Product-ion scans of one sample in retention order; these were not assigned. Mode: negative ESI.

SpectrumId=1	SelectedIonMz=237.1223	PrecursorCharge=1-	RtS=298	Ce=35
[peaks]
237.1223: 100
166.0520: 43
193.1321: 15
61.9868: 3
177.2110: 1
221.9537: 1
79.9554: 1
137.0699: 1

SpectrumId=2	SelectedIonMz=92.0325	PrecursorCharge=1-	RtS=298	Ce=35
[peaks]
92.0325: 100
73.0096: 3
74.0220: 3
75.9884: 2
81.9360: 1
85.0698: 1
52.9730: 1

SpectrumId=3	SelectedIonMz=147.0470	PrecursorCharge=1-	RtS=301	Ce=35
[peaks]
74.0229: 100
100.0383: 50
85.0469: 35
117.0368: 33
75.0261: 32
87.0068: 29
147.0470: 22
118.0399: 21
99.0260: 17
86.0502: 16
85.0275: 13
84.0437: 11
71.0313: 11
100.0297: 9
104.0334: 9
116.0335: 9
60.9736: 9
72.0346: 8
59.0121: 7
129.0171: 7
70.0280: 7
98.0229: 7
144.9559: 5
57.0329: 5
105.0368: 5
71.0119: 4
75.0068: 4
76.0270: 3

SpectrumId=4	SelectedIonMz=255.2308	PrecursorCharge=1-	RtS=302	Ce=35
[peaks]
255.2307: 100
61.9865: 2
74.0231: 1
124.0047: 1
126.0006: 1

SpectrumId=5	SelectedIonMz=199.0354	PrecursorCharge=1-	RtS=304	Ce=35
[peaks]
199.0354: 100
62.9623: 96
80.9727: 27
128.9947: 23
68.9939: 6
58.9921: 5
146.9852: 4
78.9572: 1

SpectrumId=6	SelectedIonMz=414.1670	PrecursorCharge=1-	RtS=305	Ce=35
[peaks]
203.0804: 100
166.0520: 42
116.0486: 14
196.0627: 11
159.0905: 9
72.0073: 5
142.0639: 4
225.0626: 3
74.0228: 3
203.0049: 2
79.9556: 1
249.1371: 1
184.2094: 1
168.1413: 1

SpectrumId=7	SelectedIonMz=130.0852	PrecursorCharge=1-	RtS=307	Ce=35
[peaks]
130.0852: 100
87.0431: 1
68.0203: 1
67.0167: 1

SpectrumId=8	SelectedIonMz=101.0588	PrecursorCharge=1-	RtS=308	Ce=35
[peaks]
101.0588: 100
56.9941: 79
60.9914: 43
73.0277: 4
99.0406: 4
57.0327: 2

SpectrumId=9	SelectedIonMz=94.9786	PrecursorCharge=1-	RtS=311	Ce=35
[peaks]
76.9681: 100
94.9786: 63

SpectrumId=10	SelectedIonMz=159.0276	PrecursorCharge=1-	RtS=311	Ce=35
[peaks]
85.0277: 100
57.0328: 62
159.0277: 57
69.0329: 49
87.0433: 46
115.0744: 44
60.9913: 33
71.0120: 23
125.1581: 19
97.0638: 16
59.0124: 13
61.9942: 11

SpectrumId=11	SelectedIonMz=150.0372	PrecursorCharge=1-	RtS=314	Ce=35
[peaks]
79.9555: 100
106.9788: 63
144.9778: 47
122.0351: 47
58.9424: 36
74.8972: 34
127.9402: 32

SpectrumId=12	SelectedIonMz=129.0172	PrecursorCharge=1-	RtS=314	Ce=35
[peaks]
67.0171: 100
57.0329: 39
58.9921: 18
68.9938: 15
85.0276: 13
129.0170: 10
83.0118: 5
71.0118: 4
55.0172: 3
68.0202: 3
99.0068: 3

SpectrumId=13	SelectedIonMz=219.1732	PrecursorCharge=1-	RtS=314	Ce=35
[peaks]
219.1732: 100
144.0430: 1
131.0441: 1

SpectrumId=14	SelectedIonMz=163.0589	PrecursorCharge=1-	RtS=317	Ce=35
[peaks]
101.0223: 100
163.0590: 54
113.0224: 34
71.0120: 34
85.0276: 15
83.0119: 14
131.0327: 10
73.0277: 9
59.0122: 8
89.0224: 5
96.9641: 5
147.0434: 4
57.0329: 3
99.0067: 3
97.0274: 2
143.0326: 2
114.0257: 2
102.0258: 2
72.9914: 2
125.0226: 1
103.0384: 1
101.0522: 1
69.0324: 1
100.9953: 1
112.9897: 1

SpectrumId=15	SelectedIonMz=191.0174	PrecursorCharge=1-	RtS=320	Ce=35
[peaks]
131.0217: 100
71.0120: 75
85.0276: 75
129.0173: 49
57.0329: 41
67.0172: 38
73.0162: 27
101.0220: 19
59.0370: 16
73.0276: 15
113.0236: 14
126.0548: 12
75.0069: 11
87.0063: 11
61.9997: 10
69.0897: 10

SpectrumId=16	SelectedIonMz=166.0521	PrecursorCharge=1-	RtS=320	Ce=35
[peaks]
166.0521: 100
79.9554: 36
68.9939: 4
80.9633: 3
79.9349: 1

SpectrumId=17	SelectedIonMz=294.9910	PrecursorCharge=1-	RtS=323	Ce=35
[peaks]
111.0067: 100
155.0135: 95
138.9854: 80
232.9911: 46
120.9749: 43
188.9846: 35
129.0173: 23
83.0119: 16
144.9940: 14
189.0007: 7
228.9449: 4
170.9904: 4
160.9896: 4
68.0559: 3

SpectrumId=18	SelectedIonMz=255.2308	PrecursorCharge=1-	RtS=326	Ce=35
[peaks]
255.2308: 100
61.9865: 5
151.0242: 3
166.0517: 1
105.8982: 1

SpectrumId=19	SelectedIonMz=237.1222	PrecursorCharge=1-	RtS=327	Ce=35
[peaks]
237.1224: 100
166.0522: 41
193.1326: 15
61.9865: 3
113.8782: 2

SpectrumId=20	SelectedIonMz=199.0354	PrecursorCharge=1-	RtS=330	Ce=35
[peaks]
199.0354: 100
62.9623: 98
128.9947: 39
80.9727: 27
68.9939: 10
58.9921: 8
146.9850: 5

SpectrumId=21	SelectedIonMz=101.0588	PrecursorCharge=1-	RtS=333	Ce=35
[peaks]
101.0588: 100
56.9941: 82
60.9914: 52
99.0405: 4
73.0275: 4

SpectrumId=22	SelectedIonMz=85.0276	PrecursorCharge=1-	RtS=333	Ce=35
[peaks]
85.0274: 100
55.0172: 22
54.4783: 13
57.0330: 12

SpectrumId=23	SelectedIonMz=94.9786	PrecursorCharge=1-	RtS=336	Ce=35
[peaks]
76.9681: 100
94.9786: 64

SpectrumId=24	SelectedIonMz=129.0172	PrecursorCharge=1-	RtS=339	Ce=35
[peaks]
67.0171: 100
57.0329: 41
58.9921: 18
85.0276: 14
68.9939: 13
129.0174: 8
83.0119: 6
55.0171: 4
71.0119: 3
57.9388: 2
62.9316: 2

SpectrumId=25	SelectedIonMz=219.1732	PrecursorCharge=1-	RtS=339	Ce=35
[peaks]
219.1733: 100
219.0816: 1
219.2530: 1
219.2184: 1

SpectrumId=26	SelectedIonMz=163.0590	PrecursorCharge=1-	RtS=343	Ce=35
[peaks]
101.0224: 100
163.0590: 55
71.0120: 41
113.0224: 35
85.0276: 16
83.0120: 13
89.0225: 8
59.0121: 8
96.9642: 8
131.0326: 8
73.0276: 7
97.0273: 3
102.0256: 3
57.0328: 3
143.0334: 2
114.0256: 2
100.9957: 2
99.0063: 1
103.0380: 1
64.0124: 1

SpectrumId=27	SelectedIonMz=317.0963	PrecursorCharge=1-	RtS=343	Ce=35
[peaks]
142.0488: 100
128.0331: 97
112.0383: 36
96.0071: 34
124.9889: 23
82.0278: 21
166.0522: 19
155.0443: 14
96.9912: 13
156.0285: 13
58.0281: 13
70.0280: 11
110.0229: 9
160.0604: 7
138.0540: 7
154.0489: 5
71.0119: 5
100.0380: 4
182.0443: 4
217.8352: 4
110.0592: 4
79.9555: 4
137.0704: 3

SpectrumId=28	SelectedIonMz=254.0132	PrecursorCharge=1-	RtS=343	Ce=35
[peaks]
61.9866: 100
166.0523: 4
192.0316: 2
178.0161: 2
162.0215: 2
79.9556: 1
136.0054: 1
142.9964: 1

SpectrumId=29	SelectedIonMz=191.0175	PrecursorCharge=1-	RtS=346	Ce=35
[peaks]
129.0171: 100
71.0120: 43
57.0329: 40
85.0276: 37
99.0067: 26
87.0068: 25
67.0171: 20
83.0120: 6
101.0222: 6
68.9964: 4
73.0277: 3
59.0121: 3
111.0066: 3
75.0069: 3
130.0207: 2
112.9860: 2
72.9911: 2
191.0174: 2
128.9407: 1
157.8971: 1

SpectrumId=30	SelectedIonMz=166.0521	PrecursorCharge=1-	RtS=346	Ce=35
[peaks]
166.0521: 100
79.9554: 34
68.9939: 5
80.9633: 3
79.9351: 1
122.9653: 1

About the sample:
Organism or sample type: Mus musculus
Instrument: Thermo Q Exactive Orbitrap
Study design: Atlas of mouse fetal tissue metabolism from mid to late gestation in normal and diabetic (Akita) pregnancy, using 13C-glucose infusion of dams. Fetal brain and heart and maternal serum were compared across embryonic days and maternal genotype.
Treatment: 13C-glucose infusion of dam for 3 hours
Health: normal pregnancy (euglycemic)
Material: fetal brain
Genotype: wild type dam
Time: embryonic day 18
Dataset: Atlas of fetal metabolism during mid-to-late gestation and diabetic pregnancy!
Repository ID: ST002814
